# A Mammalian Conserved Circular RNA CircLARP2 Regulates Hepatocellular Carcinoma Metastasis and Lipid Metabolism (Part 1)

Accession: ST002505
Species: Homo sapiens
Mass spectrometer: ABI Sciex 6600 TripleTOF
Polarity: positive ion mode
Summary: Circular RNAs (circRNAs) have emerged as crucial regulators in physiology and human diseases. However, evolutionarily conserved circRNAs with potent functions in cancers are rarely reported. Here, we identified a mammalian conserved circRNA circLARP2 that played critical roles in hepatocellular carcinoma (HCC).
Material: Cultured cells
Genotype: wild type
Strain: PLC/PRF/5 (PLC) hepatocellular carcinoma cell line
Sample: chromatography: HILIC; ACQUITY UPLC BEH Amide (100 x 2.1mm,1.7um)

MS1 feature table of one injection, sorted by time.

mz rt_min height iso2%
835.5921 9.18 4.0e7 -
1535.1503 9.18 3.6e7 52
685.5630 9.18 2.8e7 -
1538.1125 9.21 5.3e7 -
706.5360 9.23 3.9e9 11
832.5826 9.23 1.3e9 16
1412.0635 9.23 1.4e8 40
790.5728 9.23 1.3e8 -
728.5189 9.23 5.0e7 -
776.5780 9.27 5.2e7 -
836.5420 9.28 1.6e8 22
1438.0812 9.28 1.2e8 48
577.5178 9.28 9.2e7 10
651.5329 9.28 5.9e7 12
862.6233 9.28 5.4e7 -
754.5342 9.28 4.2e7 -
520.5080 9.28 3.3e7 -
1435.1206 9.28 3.3e7 42
844.6118 9.28 3.2e7 -
603.5334 9.31 1.1e8 9
766.5728 9.31 9.3e7 14
678.5406 9.31 3.7e7 -
729.5885 9.32 8.9e7 17
732.5515 9.35 1.0e10 12
1464.0974 9.35 6.9e8 41
627.5332 9.35 3.6e8 11
904.5886 9.35 7.9e7 18
887.5614 9.35 5.8e7 17
1514.1135 9.41 8.1e7 -
782.5671 9.43 1.2e9 13
764.5204 9.44 2.0e8 13
623.5019 9.44 4.8e7 11
1490.1134 9.46 2.0e8 49
1540.1293 9.46 6.8e7 51
1516.1282 9.47 1.6e8 46
762.5260 9.47 7.1e7 -
758.5670 9.50 5.1e9 12
808.5828 9.50 8.7e8 14
577.5177 9.50 8.1e7 10
722.5101 9.51 1.0e8 11
1566.1445 9.52 4.3e7 58
790.5358 9.54 2.4e8 13
649.5175 9.55 5.9e7 -
834.5984 9.57 1.7e8 17
1522.1173 9.57 4.2e7 56
790.5720 9.59 1.5e9 15
720.5519 9.59 2.3e8 11
1548.1339 9.60 8.7e7 57
1463.1507 9.63 3.3e7 33
705.5886 9.65 6.3e8 12
540.5338 9.65 1.1e8 7
520.5077 9.65 5.5e7 9
1574.1501 9.65 3.7e7 59
682.5600 9.66 1.2e8 11
700.5703 9.66 6.6e7 13
816.5878 9.70 6.9e8 -
690.5054 9.71 2.4e8 10
1542.1444 9.71 7.5e7 49
820.5824 9.71 5.9e7 -
784.5827 9.72 2.2e9 13
549.4866 9.72 1.3e8 9
770.5676 9.72 5.4e7 -
1568.1608 9.72 4.1e7 47
604.5367 9.72 3.3e7 -
690.5410 9.77 9.0e8 -
740.5207 9.77 3.5e8 13
599.5021 9.77 1.1e8 12
792.5878 9.81 1.3e9 15
717.5889 9.81 1.6e8 11
716.5205 9.82 3.2e8 11
575.5021 9.82 1.4e8 9
796.5823 9.82 5.7e7 15
720.5518 9.84 7.1e8 11
834.5986 9.84 1.8e8 15
629.5489 9.84 7.8e7 12
818.6035 9.85 6.3e8 16
809.5864 9.85 1.0e8 -
625.5175 9.85 1.0e8 10
766.5359 9.86 3.5e8 15
1194.8154 9.86 1.3e8 31
808.5830 9.89 1.9e8 -
792.5519 9.89 3.9e7 12
716.5563 9.90 1.5e9 -
860.6143 9.90 6.0e7 15
766.5723 9.92 1.4e9 15
748.5733 9.92 4.3e8 2
692.5571 9.92 4.0e8 12
1462.1199 9.92 5.1e7 35
1530.1454 9.92 3.2e7 60
1512.1342 9.93 4.0e7 40
746.5671 9.96 3.7e9 -
1492.1296 9.96 6.6e7 -
385.2727 9.96 4.5e7 -
364.2602 9.96 2.9e7 -
748.5254 9.98 1.3e9 13
607.5071 9.98 9.7e7 11
1496.0377 9.98 6.8e7 58
1494.0818 9.98 5.5e7 -
1538.1508 9.99 3.4e7 40
804.5879 10.00 4.6e7 -
